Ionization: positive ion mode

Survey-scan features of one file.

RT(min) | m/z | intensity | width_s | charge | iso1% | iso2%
15.39 | 715.194 | 1.7e1 | 5 | - | - | -
15.39 | 553.551 | 1.6e1 | 7 | - | - | -
15.39 | 523.508 | 1.5e1 | 6 | - | - | -
15.40 | 562.537 | 3.5e1 | 10 | - | - | -
15.40 | 526.531 | 2.4e1 | 9 | - | - | -
15.40 | 508.495 | 2.3e1 | 4 | - | - | -
15.40 | 648.646 | 2.0e1 | 5 | - | - | -
15.40 | 555.567 | 1.2e1 | 4 | - | - | -
15.41 | 632.616 | 2.4e1 | 6 | - | - | -
15.41 | 413.288 | 1.5e1 | 4 | - | - | -
15.41 | 113.970 | 1.3e1 | 8 | - | - | -
15.41 | 136.021 | 1.0e1 | 4 | - | - | -
15.41 | 495.467 | 7.1e0 | 7 | - | - | -
15.41 | 680.611 | 6.6e0 | 6 | - | - | -
15.42 | 453.795 | 3.4e1 | 4 | - | - | -
15.42 | 610.623 | 2.3e1 | 5 | - | - | -
15.42 | 157.090 | 1.2e1 | 6 | - | - | -
15.42 | 746.763 | 6.1e0 | 5 | - | - | -
15.42 | 638.662 | 2.0e1 | 5 | - | - | -
15.42 | 482.483 | 1.7e1 | 8 | - | - | -
15.42 | 565.549 | 1.7e1 | 3 | - | - | -
15.42 | 704.711 | 9.1e0 | 4 | - | - | -
15.43 | 636.659 | 2.3e1 | 5 | - | - | -
15.43 | 285.919 | 1.3e1 | 6 | - | - | -
15.44 | 524.524 | 2.8e1 | 6 | - | - | -
15.44 | 117.964 | 2.2e1 | 3 | - | - | -
15.44 | 549.518 | 1.8e1 | 4 | - | - | -
15.44 | 484.488 | 1.5e1 | 8 | - | - | -
15.45 | 660.637 | 2.4e1 | 6 | - | - | -
15.45 | 646.628 | 2.1e1 | 9 | - | - | -
15.45 | 928.247 | 1.4e1 | 4 | - | - | -
15.45 | 705.688 | 7.1e0 | 4 | - | - | -
15.46 | 145.958 | 3.3e1 | 8 | - | - | -
15.46 | 538.540 | 3.3e1 | 5 | - | - | -
15.46 | 165.995 | 3.2e1 | 4 | - | - | -
15.46 | 622.625 | 2.7e1 | 8 | - | - | -
15.46 | 494.829 | 1.7e1 | 4 | - | - | -
15.46 | 609.596 | 1.7e1 | 7 | - | - | -
15.46 | 670.626 | 1.4e1 | 12 | - | - | -
15.46 | 494.478 | 1.4e1 | 2 | - | - | -
15.46 | 611.619 | 1.4e1 | 7 | - | - | -
15.46 | 102.510 | 1.3e1 | 6 | - | - | -
15.46 | 112.965 | 8.1e0 | 7 | - | - | -
15.47 | 564.550 | 3.9e1 | 9 | - | - | -
15.47 | 101.509 | 3.3e1 | 29 | - | - | -
15.47 | 652.674 | 1.6e1 | 4 | - | - | -
15.47 | 313.908 | 1.5e1 | 5 | - | - | -
15.47 | 669.598 | 1.1e1 | 5 | - | - | -
15.47 | 928.265 | 8.7e0 | 4 | - | - | -
15.47 | 708.742 | 7.1e0 | 6 | - | - | -
15.47 | 580.567 | 2.8e1 | 5 | - | - | -
15.47 | 632.610 | 2.5e1 | 7 | - | - | -
15.47 | 241.892 | 1.6e1 | 8 | - | - | -
15.48 | 536.522 | 3.5e1 | 10 | - | - | -
15.48 | 578.570 | 3.3e1 | 13 | - | - | -
15.48 | 596.609 | 2.6e1 | 8 | - | - | -
15.48 | 539.546 | 2.1e1 | 3 | - | - | -
15.49 | 576.551 | 3.8e1 | 13 | - | - | -
15.49 | 540.548 | 3.0e1 | 8 | - | - | -
15.49 | 534.505 | 2.5e1 | 4 | - | - | -
15.49 | 504.460 | 1.2e1 | 7 | - | - | -
15.49 | 157.084 | 8.1e0 | 8 | - | - | -
15.49 | 339.346 | 7.1e0 | 3 | - | - | -
15.50 | 284.912 | 3.6e1 | 4 | - | - | -
15.50 | 634.637 | 2.4e1 | 6 | - | - | -
15.50 | 498.516 | 2.0e1 | 7 | - | - | -
15.50 | 659.638 | 1.6e1 | 6 | - | - | -
15.50 | 124.966 | 1.1e1 | 6 | - | - | -
15.51 | 563.543 | 2.1e1 | 5 | - | - | -
15.51 | 664.690 | 1.9e1 | 4 | - | - | -
15.51 | 117.958 | 1.4e1 | 7 | - | - | -
15.51 | 572.523 | 1.3e1 | 5 | - | - | -
15.51 | 111.277 | 5.4e0 | 5 | - | - | -
15.52 | 508.484 | 1.8e1 | 5 | - | - | -
15.52 | 603.572 | 1.6e1 | 4 | - | - | -
15.52 | 672.651 | 1.6e1 | 5 | - | - | -
15.52 | 628.569 | 1.5e1 | 5 | - | - | -
15.53 | 138.978 | 2.4e1 | 9 | - | - | -
15.53 | 702.672 | 1.3e1 | 5 | - | - | -
15.53 | 538.539 | 3.7e1 | 8 | - | - | -
15.53 | 566.576 | 3.4e1 | 3 | - | - | -
15.53 | 101.012 | 2.5e1 | 15 | - | - | -
15.53 | 103.961 | 1.8e1 | 10 | - | - | -
15.53 | 102.011 | 4.1e0 | 5 | - | - | -
15.54 | 578.560 | 3.2e1 | 3 | - | - | -
15.54 | 577.557 | 1.7e1 | 4 | - | - | -
15.54 | 656.633 | 1.4e1 | 6 | - | - | -
15.55 | 507.270 | 2.9e1 | 6 | - | - | -
15.55 | 510.505 | 2.8e1 | 13 | - | - | -
15.55 | 663.669 | 1.8e1 | 5 | - | - | -
15.55 | 506.469 | 1.5e1 | 4 | - | - | -
15.56 | 605.590 | 2.5e1 | 5 | - | - | -
15.56 | 522.516 | 2.4e1 | 7 | - | - | -
15.56 | 541.545 | 1.3e1 | 3 | - | - | -
15.56 | 599.531 | 9.7e0 | 6 | - | - | -
15.56 | 657.605 | 9.1e0 | 3 | - | - | -
15.57 | 622.636 | 3.1e1 | 7 | - | - | -
15.57 | 636.646 | 3.1e1 | 9 | - | - | -
15.57 | 453.786 | 3.0e1 | 5 | - | - | -
15.57 | 574.535 | 2.6e1 | 4 | - | - | -
15.57 | 715.200 | 2.0e1 | 8 | - | - | -
15.57 | 716.713 | 1.2e1 | 3 | - | - | -
15.57 | 673.652 | 1.1e1 | 5 | - | - | -
15.58 | 313.278 | 2.6e1 | 8 | - | - | -
15.58 | 553.561 | 1.8e1 | 5 | - | - | -
15.58 | 494.487 | 1.5e1 | 4 | - | - | -
15.58 | 730.726 | 9.1e0 | 4 | - | - | -
15.58 | 680.702 | 8.5e0 | 4 | - | - | -
15.58 | 111.980 | 8.1e0 | 5 | - | - | -
15.58 | 142.992 | 2.5e1 | 5 | - | - | -
15.58 | 100.961 | 1.8e1 | 6 | - | - | -
15.58 | 520.488 | 1.6e1 | 6 | - | - | -
15.58 | 549.517 | 1.6e1 | 10 | - | - | -
15.58 | 678.684 | 1.4e1 | 4 | - | - | -
15.58 | 521.491 | 1.1e1 | 3 | - | - | -
15.58 | 587.518 | 1.1e1 | 4 | - | - | -
15.59 | 568.581 | 3.1e1 | 6 | - | - | -
15.60 | 548.530 | 3.8e1 | 5 | - | - | -
15.60 | 165.993 | 2.5e1 | 6 | - | - | -
15.60 | 579.575 | 2.3e1 | 5 | - | - | -
15.60 | 102.133 | 2.2e1 | 8 | - | - | -
15.60 | 670.628 | 1.1e1 | 3 | - | - | -
15.60 | 101.963 | 7.1e0 | 6 | - | - | -
15.61 | 145.954 | 2.5e1 | 10 | - | - | -
15.61 | 644.609 | 2.1e1 | 4 | - | - | -
15.61 | 117.965 | 2.0e1 | 2 | - | - | -
15.62 | 602.569 | 2.8e1 | 10 | - | - | -
15.62 | 614.564 | 2.1e1 | 5 | - | - | -
15.62 | 570.590 | 1.4e1 | 4 | - | - | -
15.62 | 485.496 | 7.1e0 | 4 | - | - | -
15.63 | 538.534 | 3.6e1 | 6 | - | - | -
15.63 | 284.914 | 3.0e1 | 4 | - | - | -
15.63 | 619.585 | 1.9e1 | 5 | - | - | -
15.63 | 600.552 | 1.3e1 | 4 | - | - | -
15.63 | 158.966 | 1.1e1 | 3 | - | - | -
15.63 | 102.083 | 9.6e0 | 5 | - | - | -
15.64 | 286.910 | 2.0e1 | 7 | - | - | -
15.64 | 494.478 | 1.9e1 | 5 | - | - | -
15.64 | 927.256 | 1.6e1 | 6 | - | - | -
15.64 | 577.539 | 1.6e1 | 8 | - | - | -
15.64 | 643.612 | 1.3e1 | 5 | - | - | -
15.64 | 533.479 | 1.2e1 | 4 | - | - | -
15.64 | 313.919 | 7.9e0 | 4 | - | - | -
15.64 | 717.209 | 6.9e0 | 6 | - | - | -
15.64 | 550.542 | 3.8e1 | 5 | - | - | -
15.64 | 606.605 | 3.1e1 | 12 | - | - | -
15.64 | 591.563 | 2.1e1 | 3 | - | - | -
15.64 | 541.557 | 1.6e1 | 5 | - | - | -
15.64 | 572.513 | 1.4e1 | 7 | - | - | -
15.65 | 524.528 | 3.7e1 | 8 | - | - | -
15.65 | 590.570 | 3.6e1 | 12 | - | - | -
15.65 | 650.652 | 3.1e1 | 10 | - | - | -
15.65 | 627.631 | 1.1e1 | 4 | - | - | -
15.65 | 486.513 | 1.0e1 | 3 | - | - | -
15.65 | 443.346 | 9.1e0 | 6 | - | - | -
15.66 | 568.581 | 3.7e1 | 5 | - | - | -
15.66 | 646.639 | 3.3e1 | 6 | - | - | -
15.66 | 522.506 | 3.2e1 | 11 | - | - | -
15.66 | 579.560 | 1.9e1 | 4 | - | - | -
15.66 | 686.689 | 1.5e1 | 4 | - | - | -
15.66 | 598.547 | 1.1e1 | 5 | - | - | -
15.67 | 620.617 | 3.6e1 | 5 | - | - | -
15.67 | 624.629 | 2.9e1 | 7 | - | - | -
15.67 | 520.481 | 2.0e1 | 4 | - | - | -
15.67 | 182.188 | 1.0e1 | 5 | - | - | -
15.67 | 712.705 | 8.1e0 | 5 | - | - | -
15.68 | 407.339 | 2.9e1 | 8 | - | - | -
15.68 | 660.653 | 2.5e1 | 5 | - | - | -
15.68 | 534.510 | 2.3e1 | 5 | - | - | -
15.68 | 581.587 | 2.2e1 | 10 | - | - | -
15.68 | 595.607 | 1.8e1 | 7 | - | - | -
15.68 | 539.533 | 1.7e1 | 5 | - | - | -
15.68 | 244.891 | 1.3e1 | 3 | - | - | -
15.68 | 167.992 | 1.2e1 | 5 | - | - | -
15.68 | 413.269 | 1.1e1 | 5 | - | - | -
15.69 | 540.554 | 3.9e1 | 14 | - | - | -
15.69 | 632.624 | 3.6e1 | 5 | - | - | -
15.69 | 536.527 | 3.4e1 | 8 | - | - | -
15.69 | 551.544 | 2.1e1 | 4 | - | - | -
15.69 | 110.962 | 1.0e1 | 6 | - | - | -
15.69 | 560.521 | 3.2e1 | 6 | - | - | -
15.69 | 648.652 | 3.0e1 | 7 | - | - | -
15.69 | 102.130 | 2.5e1 | 13 | - | - | -
15.69 | 584.624 | 1.6e1 | 4 | - | - | -
15.69 | 671.631 | 1.2e1 | 3 | - | - | -
15.70 | 111.913 | 5.9e0 | 4 | - | - | -
15.71 | 618.618 | 2.3e1 | 6 | - | - | -
15.71 | 601.545 | 1.6e1 | 4 | - | - | -
15.72 | 608.612 | 3.5e1 | 4 | - | - | -
15.72 | 576.554 | 3.5e1 | 3 | - | - | -
15.72 | 147.942 | 1.7e1 | 4 | - | - | -
15.72 | 546.500 | 1.6e1 | 4 | - | - | -
15.72 | 453.797 | 1.3e1 | 5 | - | - | -
15.72 | 556.593 | 1.2e1 | 6 | - | - | -
15.72 | 154.966 | 6.1e0 | 4 | - | - | -
15.73 | 676.670 | 2.8e1 | 4 | - | - | -
15.73 | 101.008 | 2.2e1 | 5 | - | - | -
15.73 | 138.985 | 1.9e1 | 3 | - | - | -
15.73 | 110.020 | 1.5e1 | 12 | - | - | -
15.73 | 528.561 | 1.1e1 | 3 | - | - | -
15.74 | 554.572 | 3.7e1 | 4 | - | - | -
15.74 | 928.227 | 1.2e1 | 4 | - | - | -
15.75 | 640.561 | 1.0e1 | 5 | - | - | -
15.75 | 657.606 | 1.4e1 | 3 | - | - | -
15.75 | 102.096 | 8.2e0 | 6 | - | - | -
15.75 | 543.563 | 8.1e0 | 4 | - | - | -
15.76 | 550.522 | 3.6e1 | 8 | - | - | -
15.76 | 637.635 | 2.9e1 | 5 | - | - | -
15.76 | 638.660 | 2.6e1 | 5 | - | - | -
15.77 | 145.960 | 2.1e1 | 11 | - | - | -
15.77 | 640.664 | 1.4e1 | 5 | - | - | -
15.77 | 499.520 | 1.3e1 | 3 | - | - | -
15.77 | 114.014 | 1.1e1 | 3 | - | - | -
15.77 | 641.590 | 1.0e1 | 5 | - | - | -
15.77 | 241.890 | 9.1e0 | 9 | - | - | -
15.78 | 536.521 | 3.6e1 | 4 | - | - | -
15.78 | 636.646 | 3.5e1 | 5 | - | - | -
15.78 | 284.915 | 2.8e1 | 13 | - | - | -
15.78 | 621.619 | 2.8e1 | 3 | - | - | -
15.78 | 142.992 | 2.1e1 | 6 | - | - | -
15.78 | 672.628 | 1.4e1 | 3 | - | - | -
15.78 | 746.761 | 9.1e0 | 5 | - | - | -
15.79 | 568.592 | 3.6e1 | 5 | - | - | -
15.79 | 548.522 | 3.0e1 | 6 | - | - | -
15.79 | 623.638 | 2.2e1 | 7 | - | - | -
15.79 | 561.510 | 1.6e1 | 3 | - | - | -
15.79 | 396.223 | 1.5e1 | 5 | - | - | -
15.80 | 650.655 | 2.5e1 | 8 | - | - | -
15.80 | 520.491 | 2.1e1 | 5 | - | - | -
15.80 | 642.600 | 1.9e1 | 7 | - | - | -
15.80 | 115.966 | 1.7e1 | 11 | - | - | -
15.80 | 927.261 | 1.6e1 | 4 | - | - | -
15.80 | 105.958 | 1.3e1 | 5 | - | - | -
15.80 | 183.968 | 1.0e1 | 3 | - | - | -
15.80 | 147.945 | 9.9e0 | 5 | - | - | -
15.80 | 182.965 | 3.4e1 | 3 | - | - | -
15.80 | 619.589 | 2.7e1 | 6 | - | - | -
15.80 | 546.509 | 2.4e1 | 5 | - | - | -
15.80 | 577.569 | 2.1e1 | 6 | - | - | -
15.81 | 140.995 | 3.6e1 | 3 | - | - | -
15.81 | 512.522 | 2.3e1 | 5 | - | - | -
15.81 | 384.359 | 2.1e1 | 3 | - | - | -
15.81 | 486.511 | 1.2e1 | 6 | - | - | -
15.81 | 224.996 | 1.1e1 | 3 | - | - | -
15.81 | 158.968 | 8.1e0 | 3 | - | - | -
15.82 | 715.190 | 1.9e1 | 7 | - | - | -
15.82 | 639.167 | 1.0e1 | 7 | - | - | -
15.83 | 664.669 | 2.9e1 | 3 | - | - | -
15.83 | 584.632 | 1.4e1 | 4 | - | - | -
15.83 | 393.295 | 8.1e0 | 4 | - | - | -
15.84 | 581.577 | 2.1e1 | 3 | - | - | -
15.84 | 675.671 | 1.5e1 | 6 | - | - | -
15.84 | 413.264 | 1.3e1 | 3 | - | - | -
15.85 | 596.604 | 3.7e1 | 6 | - | - | -
15.85 | 592.573 | 3.3e1 | 3 | - | - | -
15.85 | 540.548 | 3.0e1 | 5 | - | - | -
15.85 | 577.553 | 2.8e1 | 10 | - | - | -
15.85 | 672.645 | 2.6e1 | 7 | - | - | -
15.85 | 563.542 | 2.0e1 | 14 | - | - | -
15.85 | 506.474 | 1.5e1 | 3 | - | - | -
15.85 | 716.207 | 1.3e1 | 15 | - | - | -
15.86 | 484.503 | 1.6e1 | 5 | - | - | -
15.86 | 692.688 | 1.6e1 | 4 | - | - | -
15.86 | 112.092 | 1.5e1 | 4 | - | - | -
15.86 | 100.108 | 4.1e0 | 6 | - | - | -
15.86 | 538.547 | 3.7e1 | 6 | - | - | -
15.86 | 593.581 | 2.9e1 | 2 | - | - | -
15.86 | 165.991 | 1.6e1 | 5 | - | - | -
15.86 | 391.295 | 1.0e1 | 4 | - | - | -
15.86 | 571.607 | 5.1e0 | 4 | - | - | -
15.87 | 145.963 | 2.5e1 | 9 | - | - | -
15.87 | 560.519 | 2.4e1 | 4 | - | - | -
15.87 | 101.510 | 1.7e1 | 11 | - | - | -
15.87 | 600.545 | 1.6e1 | 3 | - | - | -
15.87 | 654.592 | 1.3e1 | 4 | - | - | -
15.87 | 170.097 | 8.1e0 | 4 | - | - | -
15.88 | 576.555 | 3.7e1 | 5 | - | - | -
15.88 | 579.569 | 2.7e1 | 4 | - | - | -
15.88 | 567.571 | 2.4e1 | 5 | - | - | -
15.88 | 496.495 | 2.0e1 | 7 | - | - | -
15.88 | 583.589 | 1.5e1 | 5 | - | - | -
15.88 | 466.429 | 1.4e1 | 4 | - | - | -
15.89 | 663.657 | 1.8e1 | 2 | - | - | -
15.89 | 395.231 | 1.3e1 | 3 | - | - | -
15.89 | 557.481 | 7.1e0 | 5 | - | - | -
15.89 | 110.017 | 4.3e0 | 4 | - | - | -
15.90 | 602.564 | 3.2e1 | 11 | - | - | -
15.90 | 548.518 | 3.0e1 | 4 | - | - | -
15.90 | 742.716 | 8.1e0 | 5 | - | - | -
15.91 | 635.628 | 2.5e1 | 13 | - | - | -
15.91 | 103.960 | 2.1e1 | 10 | - | - | -
15.91 | 627.560 | 1.3e1 | 7 | - | - | -
15.91 | 146.983 | 3.2e1 | 7 | - | - | -
15.91 | 539.538 | 2.0e1 | 3 | - | - | -
15.91 | 110.021 | 1.1e1 | 6 | - | - | -
15.92 | 546.502 | 2.7e1 | 7 | 1 | 55 | -
15.92 | 927.269 | 1.9e1 | 5 | - | - | -
15.92 | 613.639 | 1.0e1 | 4 | - | - | -
15.92 | 224.996 | 5.1e0 | 3 | - | - | -
15.93 | 663.645 | 2.4e1 | 8 | - | - | -
15.93 | 658.632 | 2.4e1 | 4 | - | - | -
15.93 | 628.595 | 1.8e1 | 5 | - | - | -
15.93 | 170.100 | 1.4e1 | 3 | - | - | -
15.93 | 639.688 | 1.0e1 | 5 | - | - | -
15.94 | 637.647 | 2.3e1 | 6 | - | - | -
15.94 | 172.988 | 8.0e0 | 5 | - | - | -
15.95 | 141.984 | 3.4e1 | 6 | - | - | -
15.95 | 103.956 | 2.1e1 | 5 | - | - | -
15.95 | 591.557 | 1.9e1 | 4 | - | - | -
15.95 | 687.648 | 1.3e1 | 4 | - | - | -
15.95 | 710.656 | 1.2e1 | 5 | - | - | -
15.95 | 697.646 | 1.0e1 | 2 | - | - | -
15.96 | 102.129 | 2.6e1 | 6 | - | - | -
15.96 | 662.648 | 3.5e1 | 6 | - | - | -
15.96 | 223.989 | 3.2e1 | 3 | - | - | -
15.96 | 652.686 | 2.4e1 | 6 | - | - | -
15.96 | 674.663 | 2.3e1 | 4 | - | - | -
15.96 | 637.635 | 2.0e1 | 4 | - | - | -
15.96 | 101.013 | 1.3e1 | 5 | - | - | -
15.96 | 584.614 | 1.2e1 | 3 | - | - | -
15.96 | 157.093 | 1.1e1 | 7 | - | - | -
15.97 | 554.567 | 3.6e1 | 11 | - | - | -
15.97 | 540.560 | 3.2e1 | 11 | - | - | -
15.97 | 560.523 | 3.0e1 | 6 | - | - | -
15.97 | 642.612 | 2.0e1 | 3 | - | - | -
15.98 | 576.554 | 3.8e1 | 14 | - | - | -
15.98 | 595.601 | 3.4e1 | 4 | - | - | -
15.98 | 575.542 | 2.0e1 | 4 | - | - | -
15.98 | 631.595 | 1.8e1 | 4 | - | - | -
15.98 | 928.262 | 1.6e1 | 9 | - | - | -
15.98 | 543.583 | 1.0e1 | 7 | - | - | -
15.99 | 648.657 | 3.4e1 | 11 | - | - | -
15.99 | 538.539 | 3.4e1 | 5 | - | - | -
15.99 | 526.531 | 3.0e1 | 4 | - | - | -
15.99 | 186.983 | 2.7e1 | 3 | - | - | -
15.99 | 498.509 | 2.1e1 | 7 | - | - | -
16.00 | 568.577 | 3.7e1 | 13 | - | - | -
16.00 | 650.651 | 3.1e1 | 3 | - | - | -
16.00 | 113.020 | 3.0e1 | 12 | - | - | -
16.00 | 508.493 | 2.4e1 | 8 | - | - | -
16.00 | 284.920 | 2.3e1 | 6 | - | - | -
16.00 | 523.493 | 1.5e1 | 3 | - | - | -
16.00 | 561.503 | 1.4e1 | 5 | - | - | -
16.00 | 384.350 | 9.9e0 | 4 | - | - | -
16.00 | 716.205 | 9.1e0 | 6 | - | - | -
16.01 | 579.558 | 2.9e1 | 3 | - | - | -
16.01 | 605.581 | 2.8e1 | 8 | - | - | -
16.01 | 686.665 | 2.6e1 | 5 | - | - | -
16.01 | 630.599 | 2.6e1 | 4 | - | - | -
16.01 | 623.632 | 2.6e1 | 5 | - | - | -
16.01 | 522.502 | 2.5e1 | 6 | - | - | -
16.01 | 661.640 | 1.9e1 | 9 | - | - | -
16.01 | 142.995 | 1.6e1 | 8 | - | - | -
16.01 | 359.246 | 9.1e0 | 4 | - | - | -
16.01 | 639.151 | 6.4e0 | 4 | - | - | -
16.02 | 182.970 | 3.2e1 | 3 | - | - | -
16.02 | 406.325 | 2.9e1 | 4 | - | - | -
16.02 | 553.554 | 2.3e1 | 5 | - | - | -
16.02 | 625.620 | 2.0e1 | 8 | - | - | -
16.02 | 528.552 | 2.0e1 | 9 | - | - | -
16.02 | 598.638 | 1.6e1 | 5 | - | - | -
16.02 | 619.436 | 1.3e1 | 4 | - | - | -
16.02 | 382.326 | 6.1e0 | 3 | - | - | -
16.02 | 581.577 | 3.1e1 | 7 | - | - | -
16.02 | 293.288 | 1.7e1 | 3 | - | - | -
16.02 | 506.478 | 1.3e1 | 5 | - | - | -
16.02 | 165.997 | 1.3e1 | 9 | - | - | -
16.02 | 115.969 | 1.2e1 | 7 | - | - | -
16.02 | 101.965 | 6.1e0 | 4 | - | - | -
16.03 | 588.550 | 3.3e1 | 4 | - | - | -
16.03 | 602.570 | 3.2e1 | 6 | - | - | -
16.03 | 510.515 | 2.5e1 | 4 | - | - | -
16.03 | 223.995 | 2.2e1 | 4 | - | - | -
16.03 | 560.507 | 2.1e1 | 5 | - | - | -
16.03 | 551.531 | 2.1e1 | 6 | - | - | -
16.03 | 539.536 | 2.1e1 | 4 | - | - | -
16.03 | 215.131 | 1.7e1 | 6 | - | - | -
16.03 | 438.389 | 1.2e1 | 4 | - | - | -
16.04 | 186.987 | 2.9e1 | 5 | - | - | -
16.04 | 273.170 | 2.1e1 | 8 | - | - | -
16.04 | 615.565 | 2.1e1 | 4 | - | - | -
16.04 | 245.884 | 1.5e1 | 5 | - | - | -
16.04 | 101.509 | 8.1e0 | 3 | - | - | -
16.05 | 577.551 | 2.2e1 | 11 | - | - | -
16.05 | 927.258 | 1.9e1 | 4 | - | - | -
16.05 | 706.698 | 1.8e1 | 4 | - | - | -
16.05 | 541.556 | 1.7e1 | 4 | - | - | -
16.05 | 645.628 | 1.7e1 | 4 | - | - | -
16.05 | 136.026 | 1.6e1 | 6 | - | - | -
16.05 | 519.455 | 9.1e0 | 6 | - | - | -
16.05 | 124.090 | 9.1e0 | 9 | - | - | -
16.06 | 520.493 | 1.7e1 | 5 | - | - | -
16.07 | 141.982 | 3.9e1 | 5 | - | - | -
16.07 | 140.997 | 2.9e1 | 3 | - | - | -
16.07 | 146.986 | 2.9e1 | 4 | - | - | -
16.07 | 540.549 | 2.7e1 | 10 | - | - | -
16.07 | 666.680 | 1.7e1 | 3 | - | - | -
16.07 | 114.020 | 1.1e1 | 5 | - | - | -
16.07 | 599.514 | 1.0e1 | 7 | - | - | -
16.08 | 102.131 | 2.8e1 | 6 | - | - | -
